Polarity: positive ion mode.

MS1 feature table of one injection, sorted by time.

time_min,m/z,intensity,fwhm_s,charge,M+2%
17.21,718.727,3.3e1,3,-,-
17.21,802.788,3.0e1,8,-,-
17.21,464.414,1.8e1,4,-,-
17.22,628.581,5.5e1,5,-,-
17.22,645.599,5.4e1,6,-,-
17.22,617.573,5.4e1,12,-,-
17.22,514.525,2.7e1,8,-,-
17.22,870.754,2.5e1,3,-,-
17.23,615.542,4.1e1,6,-,-
17.23,583.869,1.6e1,3,-,-
17.23,702.867,4.7e1,5,-,-
17.23,587.518,4.3e1,7,-,-
17.23,730.708,3.1e1,4,-,-
17.23,537.901,2.3e1,5,-,-
17.23,450.397,2.0e1,4,-,-
17.24,597.608,5.3e1,7,-,-
17.24,157.081,4.5e1,15,-,-
17.24,684.638,4.3e1,3,-,-
17.24,498.495,4.1e1,9,-,-
17.24,643.578,3.6e1,3,-,-
17.24,669.590,2.9e1,9,-,-
17.24,673.878,2.5e1,4,-,-
17.24,488.377,2.2e1,6,-,-
17.24,476.418,1.3e1,4,-,-
17.25,753.416,5.9e1,5,-,-
17.25,1349.891,3.1e1,4,-,-
17.25,625.648,3.0e1,4,-,-
17.25,732.736,2.7e1,3,-,-
17.25,938.760,2.0e1,8,-,-
17.25,697.638,1.8e1,4,-,-
17.25,102.124,1.4e1,3,-,-
17.25,419.303,1.1e1,3,-,-
17.26,567.566,6.0e1,3,-,-
17.26,1347.880,5.6e1,4,-,-
17.26,686.657,4.7e1,5,1,-
17.26,777.528,3.9e1,6,1,-
17.26,740.698,2.4e1,6,-,-
17.26,478.431,2.0e1,4,-,-
17.27,338.338,5.6e1,6,-,-
17.27,1348.867,5.4e1,5,-,-
17.27,627.554,2.9e1,5,-,-
17.27,143.066,1.8e1,7,-,-
17.28,661.635,5.2e1,5,-,-
17.28,413.258,4.7e1,5,-,-
17.28,584.502,3.3e1,4,-,-
17.28,480.448,3.0e1,8,-,-
17.28,686.644,6.0e1,5,1,-
17.28,496.479,3.7e1,3,-,-
17.28,731.723,2.3e1,5,-,-
17.28,447.905,2.1e1,5,-,-
17.29,642.590,6.0e1,3,-,-
17.29,487.360,4.8e1,15,-,-
17.29,531.384,4.4e1,5,-,-
17.29,715.676,2.2e1,4,-,-
17.30,563.533,4.3e1,4,-,-
17.30,666.822,2.4e1,4,-,-
17.30,102.130,1.5e1,4,-,-
17.31,614.549,6.3e1,4,-,-
17.31,770.842,4.6e1,3,-,-
17.31,714.683,4.1e1,7,-,-
17.31,671.620,3.5e1,6,-,-
17.31,802.777,3.3e1,4,-,-
17.31,703.667,3.0e1,6,-,-
17.31,744.716,2.3e1,5,-,-
17.31,517.434,2.2e1,4,-,-
17.32,413.271,5.4e1,9,-,-
17.32,537.513,5.1e1,20,-,-
17.32,645.600,4.4e1,5,-,-
17.32,355.273,2.4e1,5,-,-
17.32,326.880,2.0e1,8,-,-
17.32,107.964,1.7e1,4,-,-
17.33,656.607,5.6e1,29,-,-
17.33,659.616,5.2e1,13,-,-
17.33,532.480,4.3e1,7,-,-
17.33,720.711,4.0e1,6,-,-
17.33,544.486,3.2e1,5,-,-
17.33,809.846,2.1e1,7,-,-
17.33,491.423,1.6e1,3,-,-
17.33,499.498,1.5e1,4,-,-
17.34,566.883,5.9e1,5,-,-
17.34,680.681,5.0e1,4,-,-
17.34,665.674,4.3e1,4,-,-
17.34,838.829,4.2e1,13,-,-
17.34,659.628,3.9e1,5,-,-
17.34,734.782,3.7e1,4,-,-
17.34,744.732,3.3e1,9,-,-
17.34,726.691,2.5e1,6,-,-
17.34,512.507,5.3e1,14,-,-
17.34,906.826,2.8e1,5,-,-
17.34,605.899,2.7e1,3,-,-
17.34,746.746,2.0e1,4,-,-
17.35,600.541,6.4e1,14,-,-
17.35,619.590,6.4e1,9,-,-
17.35,563.523,5.3e1,5,-,-
17.35,704.693,5.2e1,7,-,-
17.35,675.638,4.5e1,6,-,-
17.35,598.607,4.5e1,4,-,-
17.35,549.508,4.5e1,7,-,-
17.35,496.470,4.4e1,6,-,-
17.35,673.638,4.4e1,4,-,-
17.35,399.320,4.0e1,5,-,-
17.35,679.677,4.0e1,7,-,-
17.35,708.735,3.4e1,6,-,-
17.35,870.778,2.6e1,4,-,-
17.35,543.460,1.8e1,5,-,-
17.35,773.780,1.5e1,4,-,-
17.36,702.854,5.6e1,7,-,-
17.36,506.464,4.4e1,5,1,-
17.36,542.561,3.6e1,4,-,-
17.36,691.675,3.2e1,3,-,-
17.36,698.211,3.0e1,7,-,-
17.36,504.449,2.8e1,9,-,-
17.36,497.477,2.5e1,4,-,-
17.36,575.399,2.4e1,3,-,-
17.36,699.664,2.1e1,5,-,-
17.36,456.445,1.3e1,5,-,-
17.37,591.560,5.5e1,4,-,-
17.37,692.697,5.4e1,13,-,-
17.37,663.646,4.9e1,5,-,-
17.37,694.702,3.7e1,5,-,-
17.37,721.564,3.4e1,6,-,-
17.37,401.937,3.0e1,11,-,-
17.37,938.757,2.4e1,5,-,-
17.37,341.257,2.0e1,7,-,-
17.37,685.204,1.9e1,5,-,-
17.37,583.881,1.7e1,7,-,-
17.37,243.944,1.7e1,5,-,-
17.38,603.545,5.7e1,3,-,-
17.38,586.523,5.3e1,4,-,-
17.38,663.653,5.2e1,15,-,-
17.38,546.488,5.0e1,3,-,-
17.38,597.599,4.9e1,7,-,-
17.38,702.680,4.6e1,5,-,-
17.38,558.490,3.7e1,5,-,-
17.38,393.288,2.1e1,8,-,-
17.38,385.285,1.8e1,3,-,-
17.38,143.068,1.8e1,5,-,-
17.38,355.279,1.7e1,4,-,-
17.39,422.335,4.1e1,6,-,-
17.39,509.476,2.9e1,6,-,-
17.39,699.216,2.2e1,4,-,-
17.39,1042.799,2.1e1,5,-,-
17.39,102.123,1.8e1,4,-,-
17.39,686.648,6.1e1,10,1,-
17.39,672.634,5.8e1,7,-,-
17.39,583.594,5.2e1,9,-,-
17.39,561.498,4.2e1,4,-,-
17.39,718.707,3.5e1,9,-,-
17.39,684.195,3.0e1,7,-,-
17.39,673.885,2.6e1,7,-,-
17.39,721.718,1.9e1,5,-,-
17.40,670.613,5.4e1,13,-,-
17.40,573.509,4.2e1,6,-,-
17.40,601.539,4.2e1,5,-,-
17.40,523.493,3.9e1,22,-,-
17.40,802.784,3.5e1,5,-,-
17.40,585.510,2.5e1,4,-,-
17.40,1006.760,2.3e1,3,-,-
17.40,485.477,1.0e1,4,-,-
17.41,770.835,6.2e1,6,-,-
17.41,572.516,5.4e1,8,-,-
17.41,700.657,4.6e1,19,-,-
17.41,498.494,4.4e1,7,-,-
17.41,639.637,4.0e1,5,-,-
17.41,406.329,3.7e1,6,-,-
17.41,555.547,3.4e1,10,-,-
17.41,484.493,2.8e1,8,-,-
17.41,717.710,1.9e1,3,-,-
17.42,623.628,6.1e1,3,-,-
17.42,702.864,6.0e1,4,-,-
17.42,567.559,6.0e1,11,-,-
17.42,628.569,5.8e1,11,-,-
17.42,551.532,5.4e1,8,-,-
17.42,625.624,5.1e1,3,-,-
17.42,492.450,2.8e1,12,-,-
17.42,938.729,2.4e1,4,-,-
17.42,519.469,2.1e1,4,-,-
17.42,468.450,1.8e1,4,-,-
17.43,605.567,6.3e1,3,-,-
17.43,115.085,6.0e1,22,-,-
17.43,617.570,5.8e1,5,-,-
17.43,584.600,4.8e1,6,-,-
17.43,716.687,4.6e1,8,-,-
17.43,532.481,4.2e1,6,-,-
17.43,643.587,3.7e1,7,-,-
17.43,544.479,3.5e1,8,-,-
17.43,559.476,3.2e1,6,-,-
17.43,545.483,3.1e1,8,-,-
17.43,732.725,2.9e1,6,-,-
17.43,527.527,2.7e1,11,-,-
17.43,513.514,2.6e1,5,-,-
17.43,697.618,1.4e1,3,-,-
17.44,675.641,5.3e1,7,-,-
17.44,575.522,5.2e1,9,-,-
17.44,704.679,4.7e1,8,-,-
17.44,525.511,4.4e1,8,-,-
17.44,493.437,2.6e1,8,-,-
17.44,974.803,2.6e1,6,-,-
17.45,661.632,5.4e1,6,-,-
17.45,518.466,3.4e1,8,-,-
17.45,654.592,3.3e1,5,-,-
17.45,521.478,2.9e1,6,-,-
17.45,633.603,5.8e1,5,-,-
17.45,496.476,5.1e1,9,-,-
17.45,702.670,5.0e1,4,-,-
17.45,647.622,4.9e1,7,-,-
17.45,691.674,3.6e1,4,-,-
17.45,425.360,2.2e1,5,-,-
17.46,510.492,5.9e1,8,1,-
17.46,692.711,5.6e1,4,-,-
17.46,603.561,4.8e1,9,-,-
17.46,883.472,3.7e1,3,-,-
17.46,599.509,2.9e1,4,-,-
17.47,788.457,5.8e1,4,-,-
17.47,1069.450,5.7e1,4,-,-
17.47,684.636,4.5e1,3,1,-
17.47,1070.468,3.7e1,3,-,-
17.47,819.484,3.1e1,4,-,-
17.47,1101.374,2.4e1,3,-,-
17.48,510.502,5.4e1,8,-,-
17.48,338.343,2.5e1,6,-,-
17.48,746.410,1.9e1,2,-,-
17.49,882.490,6.4e1,4,-,-
17.49,494.466,5.0e1,14,-,-
17.49,539.531,5.0e1,15,-,-
17.49,480.448,2.9e1,6,-,-
17.49,697.641,2.9e1,6,-,-
17.49,729.698,2.2e1,4,-,-
17.49,530.463,2.1e1,3,-,-
17.50,677.667,4.6e1,3,-,-
17.50,506.463,3.8e1,4,-,-
17.50,587.513,3.7e1,10,-,-
17.50,701.666,3.4e1,4,-,-
17.50,699.638,2.6e1,6,-,-
17.50,623.618,5.8e1,10,-,-
17.50,406.319,2.4e1,4,-,-
17.51,589.536,5.1e1,8,-,-
17.51,680.692,4.7e1,6,-,-
17.51,714.678,4.4e1,7,-,-
17.51,719.712,3.1e1,5,-,-
17.51,514.523,2.4e1,6,-,-
17.51,717.701,2.2e1,4,-,-
17.52,605.564,6.1e1,8,-,-
17.52,566.880,6.0e1,3,-,-
17.52,661.622,4.6e1,4,-,-
17.52,556.569,3.8e1,3,-,-
17.53,652.656,6.3e1,4,-,-
17.53,560.509,6.3e1,14,-,-
17.53,553.540,6.2e1,16,-,-
17.53,672.635,5.8e1,13,-,-
17.53,698.646,4.7e1,10,-,-
17.53,686.640,4.6e1,5,-,-
17.53,558.495,4.5e1,7,-,-
17.53,571.475,4.4e1,11,-,-
17.53,498.499,4.4e1,6,-,-
17.53,668.602,3.3e1,4,-,-
17.53,730.703,3.3e1,7,-,-
17.53,482.463,3.0e1,5,-,-
17.53,720.726,2.9e1,10,-,-
17.54,595.590,6.0e1,4,-,-
17.54,508.481,4.9e1,13,-,-
17.54,551.525,4.7e1,7,-,-
17.54,959.562,4.6e1,9,-,-
17.54,528.537,4.2e1,3,-,-
17.54,643.585,4.0e1,3,-,-
17.54,478.435,2.4e1,9,-,-
17.54,497.476,1.9e1,5,-,-
17.54,493.458,1.7e1,6,-,-
17.55,666.676,6.2e1,4,-,-
17.55,692.684,6.2e1,5,-,-
17.55,553.545,5.9e1,4,-,-
17.55,635.620,5.8e1,14,-,-
17.55,656.599,5.4e1,16,-,-
17.55,704.699,5.1e1,8,-,-
17.55,603.562,4.7e1,3,-,-
17.55,679.681,3.8e1,10,-,-
17.55,541.541,3.7e1,3,-,-
17.55,494.471,3.4e1,4,-,-
17.55,655.579,3.4e1,4,-,-
17.55,599.497,3.0e1,4,-,-
17.55,406.330,2.9e1,2,-,-
17.55,513.412,2.3e1,6,-,-
17.55,766.731,1.3e1,3,-,-
17.56,579.563,5.9e1,8,-,-
17.56,563.522,5.4e1,13,-,-
17.56,570.576,5.0e1,7,-,-
17.56,421.326,4.9e1,9,-,-
17.56,512.516,4.8e1,7,-,-
17.56,157.082,4.8e1,20,-,-
17.56,561.517,4.1e1,5,-,-
17.56,696.629,3.7e1,9,-,-
17.56,129.985,2.4e1,5,-,-
17.56,143.068,1.9e1,11,-,-
17.56,609.595,6.0e1,3,-,-
17.56,642.580,5.7e1,7,-,-
17.56,600.539,4.8e1,6,-,-
17.56,129.988,3.6e1,15,-,-
17.56,107.968,1.4e1,4,-,-
17.57,633.597,5.8e1,7,-,-
17.57,647.618,5.3e1,5,-,-
17.57,577.545,4.9e1,9,-,-
17.57,629.563,4.0e1,2,-,-
17.57,572.517,3.8e1,4,-,-
17.57,641.562,3.0e1,7,-,-
17.57,530.843,2.1e1,6,-,-
17.57,705.834,1.3e1,4,-,-
17.58,680.680,4.7e1,7,-,-
17.58,583.594,3.4e1,5,-,-
17.58,585.490,3.3e1,5,-,-
17.58,962.565,2.7e1,3,-,-
17.58,651.861,2.2e1,4,-,-
17.59,615.552,3.5e1,5,-,-
17.59,326.869,2.6e1,5,-,-
17.59,243.940,2.2e1,8,-,-
17.60,870.771,4.1e1,10,-,-
17.60,100.111,3.3e1,3,-,-
17.61,883.464,5.6e1,3,-,-
17.61,663.662,4.1e1,4,-,-
17.61,497.475,1.7e1,3,-,-
17.61,1006.763,3.7e1,3,-,-
17.61,945.830,3.4e1,10,-,-
17.61,601.542,3.3e1,7,-,-
17.61,787.837,2.7e1,8,-,-
17.61,855.827,2.5e1,5,-,-
17.61,751.536,1.7e1,5,-,-
17.61,481.451,1.7e1,3,-,-
17.62,1074.720,3.2e1,6,-,-
17.62,839.836,2.4e1,5,-,-
17.62,923.801,2.2e1,6,-,-
17.63,798.151,3.6e1,3,-,-
17.63,505.446,1.5e1,4,-,-
17.64,652.653,6.2e1,5,-,-
17.64,526.530,5.3e1,4,-,-
17.64,938.766,4.2e1,8,-,-
17.64,1314.727,3.6e1,5,-,-
17.64,1382.726,3.2e1,6,-,-
17.64,1210.720,2.7e1,5,-,-
17.64,1346.673,2.2e1,4,-,-
17.64,500.518,1.8e1,3,-,-
17.64,1020.440,1.1e1,3,-,-
17.65,1110.794,6.0e1,4,1,-
17.65,809.852,4.2e1,9,-,-
17.65,612.631,2.9e1,7,-,-
17.65,991.802,2.6e1,3,-,-
17.65,1450.687,2.4e1,4,-,-
17.65,872.798,2.3e1,6,-,-
17.65,1149.770,2.1e1,6,-,-
17.65,446.882,1.9e1,4,-,-
17.65,1263.748,1.7e1,3,-,-
17.66,666.663,5.3e1,6,-,-
17.66,802.784,4.9e1,13,-,-
17.66,1178.777,4.6e1,7,-,-
17.66,589.535,4.3e1,4,-,-
17.66,951.452,4.2e1,6,-,-
17.66,884.456,3.1e1,10,-,-
17.66,613.544,2.8e1,4,-,-
17.66,666.821,2.6e1,8,-,-
17.66,907.806,2.2e1,5,-,-
17.67,469.919,5.1e1,4,-,-
17.67,686.654,4.8e1,8,-,-
17.67,714.663,3.7e1,8,-,-
17.67,643.571,3.7e1,4,-,-
17.67,877.850,3.5e1,7,-,-
17.67,242.926,2.4e1,5,-,-
17.67,508.472,5.2e1,2,-,-
17.67,703.687,4.1e1,8,-,-
17.67,537.900,3.7e1,8,-,-
17.67,561.505,3.4e1,6,-,-
17.67,771.846,2.9e1,5,-,-
17.67,651.859,2.6e1,4,-,-
17.67,854.784,1.7e1,6,-,-
17.67,570.466,1.6e1,3,-,-
17.68,510.500,5.8e1,14,-,-
17.68,734.786,5.1e1,4,-,-
17.68,666.677,5.0e1,5,-,-
17.68,1246.757,4.4e1,6,-,-
17.68,599.524,3.5e1,7,-,-
17.68,480.450,3.1e1,8,-,-
17.68,482.459,2.9e1,6,-,-
17.68,787.825,2.6e1,7,-,-
17.68,719.843,2.4e1,4,-,-
17.68,431.913,1.9e1,4,-,-
17.69,623.619,5.3e1,8,-,-
17.69,692.690,5.3e1,9,-,-
17.69,572.508,3.7e1,7,-,-
17.69,544.485,3.2e1,6,-,-
17.69,447.904,2.4e1,3,-,-
17.69,681.701,2.4e1,5,-,-
17.69,885.461,1.8e1,5,-,-
17.70,684.639,4.4e1,10,-,-
17.70,498.496,3.3e1,5,-,-
17.70,730.721,3.2e1,5,-,-
17.70,717.712,2.1e1,5,-,-
17.70,675.510,1.4e1,4,-,-
17.71,547.491,5.0e1,11,-,-
17.71,532.481,3.6e1,5,-,-
17.71,518.457,3.4e1,7,-,-
17.71,715.676,2.1e1,7,-,-
17.71,338.334,1.9e1,4,-,-
17.72,700.676,5.6e1,3,-,-
